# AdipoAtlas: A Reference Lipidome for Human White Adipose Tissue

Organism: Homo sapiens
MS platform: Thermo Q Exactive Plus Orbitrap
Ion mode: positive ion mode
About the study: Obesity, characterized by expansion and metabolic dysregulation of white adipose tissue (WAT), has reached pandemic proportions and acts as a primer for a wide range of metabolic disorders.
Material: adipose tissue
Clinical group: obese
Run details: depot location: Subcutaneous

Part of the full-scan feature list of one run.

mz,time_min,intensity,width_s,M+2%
249.182,11.89,5.5e5,5,-
161.082,11.91,3.5e6,9,-
169.109,11.92,3.4e6,5,5
179.129,11.92,3.3e6,5,7
194.140,11.92,3.2e6,6,-
206.140,11.92,3.0e6,5,-
204.125,11.92,3.0e6,6,-
180.124,11.92,2.9e6,5,18
155.129,11.92,2.8e6,5,-
217.120,11.92,2.8e6,4,12
176.093,11.92,2.8e6,5,-
154.098,11.92,2.8e6,6,-
152.118,11.92,2.6e6,6,-
164.921,11.92,2.4e6,4,-
231.135,11.92,2.0e6,5,-
219.135,11.92,1.9e6,5,-
202.109,11.92,1.9e6,5,-
233.151,11.92,1.9e6,5,-
181.145,11.92,1.7e6,6,-
208.119,11.92,1.7e6,5,-
164.093,11.92,1.7e6,5,-
183.124,11.92,1.7e6,5,-
169.145,11.92,1.7e6,5,-
191.129,11.92,1.7e6,4,-
208.156,11.92,1.6e6,6,-
218.140,11.92,1.5e6,6,-
155.093,11.92,1.4e6,5,-
156.113,11.92,1.3e6,4,-
194.104,11.92,1.3e6,5,-
221.151,11.92,1.3e6,5,-
220.156,11.92,1.3e6,5,-
195.124,11.92,1.3e6,4,-
193.109,11.92,1.2e6,6,-
168.113,11.92,1.2e6,5,-
206.104,11.92,1.2e6,5,-
183.088,11.92,1.2e6,5,-
245.151,11.92,1.2e6,5,-
220.119,11.92,1.1e6,5,-
229.120,11.92,1.1e6,5,15
222.135,11.92,1.1e6,5,-
193.145,11.92,1.1e6,5,26
247.167,11.92,1.1e6,5,-
205.120,11.92,1.1e6,5,-
196.156,11.92,1.0e6,5,-
210.135,11.92,1.0e6,5,-
171.124,11.92,9.1e5,5,-
243.135,11.92,8.9e5,5,-
235.167,11.92,8.7e5,5,-
166.134,11.92,8.6e5,5,-
184.108,11.92,8.6e5,4,-
258.146,11.92,8.5e5,5,-
197.103,11.92,8.4e5,5,-
260.162,11.92,8.2e5,5,-
170.093,11.92,7.9e5,5,-
185.103,11.92,7.7e5,5,-
249.146,11.92,7.7e5,5,-
203.104,11.92,7.5e5,5,-
272.162,11.92,7.5e5,5,-
207.135,11.92,7.4e5,5,-
234.135,11.92,7.3e5,4,-
223.119,11.92,7.3e5,5,-
152.093,11.92,7.2e5,5,-
215.104,11.92,7.1e5,4,-
224.114,11.92,7.0e5,5,-
207.124,11.92,6.8e5,5,-
196.119,11.92,6.7e5,5,-
205.145,11.92,6.6e5,4,-
247.130,11.92,6.6e5,5,-
214.109,11.92,6.6e5,5,-
232.156,11.92,6.5e5,5,-
170.129,11.92,6.5e5,5,-
197.140,11.92,6.3e5,5,-
203.129,11.92,6.3e5,4,-
230.140,11.92,6.2e5,6,-
235.130,11.92,6.1e5,5,-
182.140,11.92,6.1e5,5,-
232.120,11.92,6.0e5,5,-
246.146,11.92,6.0e5,5,-
209.103,11.92,6.0e5,5,-
259.167,11.92,6.0e5,4,-
256.131,11.92,6.0e5,4,-
270.146,11.92,5.9e5,4,-
274.178,11.92,5.9e5,5,-
211.119,11.92,5.8e5,5,-
222.171,11.92,5.8e5,6,-
209.140,11.92,5.8e5,5,-
233.115,11.92,5.7e5,4,-
224.151,11.92,5.6e5,5,-
236.151,11.92,5.6e5,5,-
180.088,11.92,5.5e5,5,-
205.109,11.92,5.5e5,5,-
272.033,11.92,5.1e5,4,-
261.146,11.92,5.1e5,5,-
234.171,11.92,5.1e5,4,-
195.161,11.92,5.0e5,5,-
244.131,11.92,5.0e5,5,-
172.108,11.92,4.8e5,5,-
245.115,11.92,4.6e5,4,-
263.162,11.92,4.6e5,5,-
171.169,11.92,4.6e5,6,-
